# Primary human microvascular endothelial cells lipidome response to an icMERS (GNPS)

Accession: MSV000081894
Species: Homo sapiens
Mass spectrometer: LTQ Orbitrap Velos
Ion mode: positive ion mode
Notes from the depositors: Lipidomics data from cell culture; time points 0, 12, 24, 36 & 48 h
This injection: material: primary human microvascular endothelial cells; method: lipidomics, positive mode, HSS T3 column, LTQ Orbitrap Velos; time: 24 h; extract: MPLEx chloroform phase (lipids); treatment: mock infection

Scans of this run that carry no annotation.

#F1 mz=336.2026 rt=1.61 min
97.0949   55
109.0295   70
123.0255   145
126.9018   135
133.0975   42
135.1691   93
138.0400   91
143.1431   85
157.1827   76
164.8135   127
173.1929   98
196.9717   140
199.1315   138
201.1826   76
208.1524   75
221.2154   165
224.1713   63
224.9121   64
241.2577   86
249.2068   149
273.1898   233
275.8102   49
276.9234   91
278.0838   194
285.1331   91
290.2588   86
301.2801   66
318.2947   822
319.2620   999

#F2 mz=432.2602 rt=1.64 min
99.1367   75
113.1539   40
115.0669   39
123.1536   46
128.9064   22
141.1366   35
157.1091   59
165.0011   23
169.0169   31
185.0270   24
209.2076   28
221.2029   24
231.1718   26
251.1760   26
267.2812   26
277.2523   23
302.3038   59
323.0784   29
327.2692   70
335.4174   25
341.0118   24
344.1266   27
345.2941   22
355.0966   32
357.0148   40
369.2802   46
370.9552   41
372.1725   88
373.1566   54
381.3213   44
387.3284   171
390.9307   43
396.8404   162
414.4913   173
415.2498   999
424.3243   29

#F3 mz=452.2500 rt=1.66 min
99.0880   98
113.0891   177
115.1513   119
137.1732   127
206.1147   150
214.9319   290
231.9676   236
247.2027   158
249.1134   155
264.2941   113
275.1474   125
276.8768   158
279.3042   144
287.1965   116
311.3338   119
329.2599   121
332.1298   105
349.6569   109
353.9279   176
364.3017   157
365.2405   116
373.1603   100
378.3429   131
381.2410   163
388.1527   167
389.2492   307
392.2018   165
393.1593   200
394.1835   168
401.2920   134
406.2981   136
409.1516   207
417.2327   225
418.2816   128
434.3195   999
435.3069   850

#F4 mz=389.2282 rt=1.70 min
81.0478   31
152.1229   34
165.1762   31
169.1482   50
195.0405   30
198.1668   37
199.0121   41
217.1291   89
221.2524   84
243.1178   31
249.1194   168
257.1598   40
258.2707   42
258.9751   61
268.9613   31
272.1222   31
273.0246   69
279.1305   26
284.2518   33
293.0942   93
299.1541   41
305.0859   26
314.2868   49
315.0775   34
317.0768   32
326.3382   68
327.0262   36
329.2445   234
330.1402   69
346.3708   58
348.9334   71
353.2565   261
362.1451   132
371.2548   999
372.2708   738
372.9936   134

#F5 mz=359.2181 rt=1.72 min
99.0509   168
123.1075   92
127.1342   70
161.1680   127
163.0130   51
167.1500   104
197.1936   120
203.1630   58
211.1889   101
212.2238   220
213.2375   239
219.1718   276
226.2354   69
227.1773   70
229.0963   162
241.1499   117
243.2715   156
243.9880   119
249.1293   142
267.2809   133
271.2205   133
273.2673   187
277.2657   241
284.2606   68
285.3129   171
297.2050   94
299.1335   352
300.8836   63
313.1869   303
314.1459   78
315.2259   273
324.8537   79
332.7567   112
341.3708   999
342.2682   656
342.9283   177

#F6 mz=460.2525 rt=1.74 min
185.1021   115
209.1681   85
221.0918   95
230.9406   91
239.2040   162
267.2359   92
276.8846   69
289.3098   247
291.2725   117
298.3040   112
302.9948   90
305.0500   81
307.3408   87
313.2899   90
317.0268   86
329.2444   269
330.2575   117
341.3887   230
345.3182   75
362.8230   230
368.8131   99
378.7877   72
385.3555   131
387.2662   146
401.1305   315
403.0161   162
405.2027   94
410.3044   106
417.0036   131
424.0287   162
425.0741   147
426.2981   266
431.0491   137
441.4325   108
443.0910   999
444.1861   826

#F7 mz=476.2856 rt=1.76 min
153.1697   95
155.1523   113
212.0950   110
229.2775   49
235.1684   56
237.2810   101
257.0424   43
258.9585   59
271.2347   55
273.2794   58
309.1904   55
331.1061   61
332.2444   45
345.2471   82
347.2187   157
353.2680   59
379.0605   260
389.3443   64
392.3585   73
400.3895   91
403.4406   87
405.1243   132
415.3510   92
417.1614   194
419.3076   150
420.2838   51
422.4843   46
431.0851   71
432.2160   103
433.2490   197
440.8505   110
442.5232   81
449.5503   72
459.1935   999
460.2704   628
461.1122   58

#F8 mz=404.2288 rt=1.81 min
109.0701   36
113.0883   47
117.0958   36
123.1110   40
135.0644   34
141.1283   44
143.1413   50
149.1480   39
155.1525   37
169.2003   74
173.0883   48
177.2075   33
195.2456   44
199.1185   35
211.2013   33
257.1895   35
299.3197   79
301.2334   52
307.1812   37
311.2419   43
319.2402   49
323.1414   62
325.3637   130
327.2613   59
330.3729   43
341.2323   477
342.0738   43
345.2664   40
351.3289   104
353.0963   108
367.9073   55
369.2917   185
376.4102   35
377.1619   42
386.3545   366
387.2939   999

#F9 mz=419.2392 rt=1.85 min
132.0952   50
137.0382   39
138.1423   43
149.1319   72
232.1723   48
237.1426   99
247.0736   92
265.2921   82
275.0985   231
286.9629   65
293.2267   214
321.0743   259
322.8542   60
328.2643   57
335.3301   44
336.8989   53
338.0972   53
338.9404   63
345.1362   72
346.9631   68
349.3476   58
359.0857   306
360.0469   70
361.1488   98
362.9532   103
374.2500   79
375.2319   117
376.9457   47
378.9127   94
383.7856   73
384.4056   75
390.9329   88
397.0981   74
401.1774   999
402.1926   532
412.2302   42

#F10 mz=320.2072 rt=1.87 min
99.0757   153
102.1274   45
113.1505   67
123.1040   153
127.1601   58
131.0563   31
137.1050   42
139.1127   103
141.0914   59
148.9039   70
157.0985   106
159.1324   64
165.1123   30
173.0709   41
177.1576   46
185.1275   106
195.0870   72
214.9865   61
227.2134   49
243.1853   56
257.2175   139
259.2778   65
260.1338   32
262.1513   36
267.2444   61
269.3164   45
274.7259   75
275.3446   36
276.7800   104
278.8394   130
285.1940   189
292.0602   45
294.8189   41
302.1408   377
303.1231   999
303.7858   36

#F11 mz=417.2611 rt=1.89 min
97.0081   35
110.9656   37
137.1493   33
168.1071   33
171.0831   35
182.0904   64
245.2526   33
270.1253   37
287.1376   65
297.1263   111
298.7906   64
302.8655   55
310.3748   73
313.3520   77
318.7861   82
319.7169   36
329.0896   91
342.2957   54
343.2065   74
345.1846   95
354.2282   89
355.0358   71
357.0633   180
359.2321   47
361.3678   74
363.3251   56
366.1722   36
371.4455   89
372.2702   101
373.0421   99
376.1927   94
382.2694   61
383.3896   33
387.3668   75
399.3644   999
400.3176   305

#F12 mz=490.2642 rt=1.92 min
113.0445   118
121.0159   170
208.2551   109
209.2150   108
229.0492   221
253.1133   171
268.2916   246
270.0381   130
285.1995   126
305.2777   125
315.1716   114
326.2870   130
332.0461   115
332.9921   228
339.2934   239
341.0571   138
356.2111   130
359.9884   128
362.2458   149
363.3637   131
370.9760   314
385.1956   197
393.2606   565
394.7232   136
396.0520   182
398.4441   175
403.3273   248
428.0527   200
431.2006   587
433.6940   287
438.1295   213
446.9873   224
456.2678   279
472.7299   506
473.4711   999
474.3222   887
